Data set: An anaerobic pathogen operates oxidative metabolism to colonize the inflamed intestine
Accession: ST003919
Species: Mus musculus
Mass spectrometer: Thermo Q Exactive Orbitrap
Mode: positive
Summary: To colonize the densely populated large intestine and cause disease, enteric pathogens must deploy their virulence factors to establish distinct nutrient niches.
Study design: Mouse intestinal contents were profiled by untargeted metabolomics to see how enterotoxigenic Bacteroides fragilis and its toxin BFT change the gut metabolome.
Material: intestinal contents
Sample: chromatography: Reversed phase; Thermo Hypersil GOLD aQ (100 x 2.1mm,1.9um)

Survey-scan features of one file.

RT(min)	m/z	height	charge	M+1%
1.62	270.108	3.0e6	1	13
1.62	333.177	1.7e6	1	14
1.62	322.187	1.7e6	1	16
1.62	670.754	1.2e6	2	46
1.62	737.320	7.9e5	1	36
1.62	236.078	7.8e5	-	-
1.62	161.597	1.4e6	2	18
1.62	258.124	8.2e5	-	-
1.62	180.124	8.0e5	2	20
1.63	233.108	3.3e6	2	27
1.63	221.092	1.6e6	1	11
1.63	269.161	3.2e6	1	14
1.63	224.111	9.6e5	-	-
1.64	152.057	3.4e6	1	7
1.64	268.104	3.1e6	1	11
1.64	121.065	2.5e6	1	9
1.64	206.102	1.7e6	1	11
1.64	222.080	1.5e6	1	9
1.64	304.150	1.2e6	1	14
1.64	138.091	1.1e6	-	-
1.64	620.203	1.0e6	1	30
1.64	359.156	9.5e5	-	-
1.64	101.023	8.0e6	-	-
1.64	294.118	2.9e6	1	11
1.64	142.098	2.4e6	1	8
1.64	276.108	1.2e6	1	11
1.64	213.980	9.0e5	-	-
1.65	208.072	1.0e6	1	11
1.65	188.055	3.2e6	1	7
1.65	170.045	1.4e6	-	-
1.65	174.124	1.0e6	-	-
1.66	252.145	2.0e6	2	22
1.66	206.085	1.7e6	-	-
1.66	375.224	1.2e6	1	17
1.66	188.116	1.2e6	2	17
1.66	119.034	7.7e5	-	-
1.66	178.090	8.6e6	1	8
1.66	153.066	3.5e6	1	10
1.66	260.197	2.6e6	1	14
1.66	247.129	2.1e6	1	11
1.66	253.118	1.4e6	1	12
1.66	503.282	1.4e6	1	24
1.66	196.097	1.3e6	1	12
1.66	238.639	9.9e5	2	24
1.67	132.102	3.8e6	-	-
1.67	232.129	3.6e6	1	10
1.67	246.145	4.1e6	1	10
1.67	266.186	2.0e6	1	19
1.67	173.116	8.0e5	2	17
1.67	277.093	7.7e5	1	17
1.68	153.066	4.3e6	1	8
1.68	132.066	2.2e6	1	6
1.68	232.045	1.9e6	1	10
1.68	256.085	9.9e5	1	9
1.68	554.220	7.9e5	-	-
1.68	386.659	1.3e6	2	39
1.69	180.136	3.1e6	2	18
1.69	198.087	9.5e5	-	-
1.69	230.642	7.6e5	2	28
1.69	137.046	4.5e6	-	-
1.70	86.097	7.1e6	-	-
1.70	233.150	6.9e6	1	11
1.71	137.046	5.3e6	1	4
1.71	331.185	9.7e5	2	36
1.71	276.155	1.3e6	-	-
1.72	175.108	1.3e6	-	-
1.73	344.690	2.0e6	2	30
1.73	194.139	1.9e6	2	17
1.73	173.081	1.8e6	1	9
1.73	371.229	1.7e6	1	21
1.73	387.271	1.2e6	1	20
1.73	193.109	7.8e5	-	-
1.74	198.076	1.2e6	1	11
1.74	254.161	2.1e6	1	13
1.74	212.116	1.2e6	2	27
1.74	313.150	9.9e5	1	17
1.75	184.061	3.5e6	-	-
1.75	118.086	2.3e6	-	-
1.75	237.090	1.1e6	-	-
1.75	175.108	6.7e6	1	7
1.75	359.265	1.3e6	1	22
1.75	288.203	1.1e6	1	14
1.76	200.103	1.5e6	-	-
1.76	184.061	4.1e6	1	9
1.77	229.118	2.7e6	-	-
1.77	127.050	8.1e5	-	-
1.78	261.145	2.6e6	1	12
1.78	233.113	1.4e6	1	12
1.78	264.101	1.0e6	1	9
1.78	620.203	8.8e5	-	-
1.78	625.159	7.7e5	1	27
1.78	140.034	2.4e6	1	7
1.78	253.082	1.9e6	1	12
1.79	160.097	6.1e6	1	8
1.79	247.129	3.7e6	1	12
1.79	190.107	1.7e6	-	-
1.79	284.124	1.6e6	1	12
1.80	260.161	1.4e6	1	12
1.80	285.083	1.1e6	1	11
1.81	244.202	1.1e6	1	12
1.82	273.144	1.1e6	1	13
1.82	140.082	4.6e6	1	6
1.82	234.087	2.0e6	1	12
1.82	238.147	1.6e6	2	18
1.83	187.155	5.9e6	1	9
1.83	283.140	2.9e6	1	12
1.83	217.155	1.8e6	1	12
1.83	475.288	1.3e6	-	-
1.84	86.097	4.4e6	-	-
1.84	342.166	1.9e6	1	15
1.84	86.060	1.4e6	-	-
1.84	146.081	1.4e6	-	-
1.84	188.092	1.1e6	-	-
1.85	133.105	4.5e6	-	-
1.85	294.218	1.6e6	1	18
1.85	260.197	5.2e6	1	13
1.85	188.092	1.7e6	-	-
1.85	207.080	1.4e6	1	9
1.85	294.155	8.5e5	-	-
1.85	169.061	8.2e5	1	9
1.87	133.099	9.2e5	-	-
1.89	494.210	2.3e6	1	21
1.89	271.129	9.1e5	-	-
1.90	212.103	3.9e6	-	-
1.90	118.086	1.8e6	-	-
1.90	237.087	1.0e6	1	11
1.90	345.181	7.8e5	1	25
1.91	247.129	4.0e6	1	10
1.91	228.050	2.9e6	1	12
1.91	307.122	7.9e5	1	17
1.91	212.103	4.3e6	1	10
1.92	221.095	2.0e6	1	9
1.92	410.167	1.9e6	1	19
1.92	118.086	1.9e6	-	-
1.93	273.144	1.4e6	1	15
1.93	154.050	1.8e6	1	9
1.93	298.115	9.8e5	1	13
1.94	203.139	5.4e6	1	9
1.94	186.076	1.5e6	1	9
1.95	215.139	2.7e6	-	-
1.96	261.145	2.7e6	1	12
1.96	151.097	2.5e6	-	-
1.96	196.064	2.2e6	-	-
1.96	150.055	1.5e6	-	-
1.96	285.083	1.2e6	1	13
1.96	108.545	9.3e5	-	-
1.97	85.085	1.6e6	-	-
1.97	126.022	1.3e6	-	-
1.98	168.123	1.7e6	1	7
1.98	288.203	1.3e6	-	-
1.98	150.055	2.3e6	1	9
1.98	436.194	2.2e6	1	11
1.98	347.192	1.1e6	-	-
1.98	141.959	8.5e5	-	-
1.99	151.097	3.2e6	1	8
1.99	182.081	2.3e6	1	11
1.99	118.086	1.7e6	-	-
2.00	196.064	8.8e6	1	8
2.00	126.022	2.7e6	-	-
2.00	269.113	1.4e6	1	16
2.00	224.111	8.5e5	1	14
2.01	118.086	1.9e6	-	-
2.01	221.092	1.2e6	1	15
2.03	190.108	2.6e6	1	9
2.03	737.320	1.1e6	1	36
2.03	226.119	2.0e6	-	-
2.03	160.076	7.7e5	1	13
2.04	118.086	1.9e6	-	-
2.04	189.124	2.5e6	1	10
2.04	299.135	1.1e6	1	12
2.05	206.103	2.0e6	1	9
2.05	213.087	1.5e6	-	-
2.06	214.119	1.4e6	1	11
2.06	296.124	9.2e5	1	15
2.07	301.151	1.2e6	1	13
2.08	144.066	1.1e6	-	-
2.08	98.512	9.7e5	-	-
2.08	160.133	1.7e6	1	9
2.08	303.166	9.3e5	1	13
2.10	217.459	2.2e6	3	31
2.10	325.685	2.5e6	2	30
2.10	239.103	2.0e6	1	12
2.10	284.161	9.2e5	1	18
2.13	118.086	2.1e6	-	-
2.13	294.181	9.6e5	1	15
2.13	188.128	8.1e5	1	10
2.13	253.118	1.7e6	1	13
2.14	318.166	9.7e5	1	14
2.15	180.102	2.7e6	-	-
2.15	310.140	8.8e5	1	14
2.15	184.061	7.7e5	1	11
2.16	204.087	1.6e6	-	-
2.17	317.182	1.3e6	1	15
2.18	203.139	7.4e6	1	9
2.19	283.140	1.2e6	1	15
2.20	306.148	1.6e6	1	13
2.24	179.129	9.7e5	-	-
2.24	259.129	8.6e5	1	12
2.24	283.129	8.4e5	1	14
2.27	245.161	1.3e6	1	10
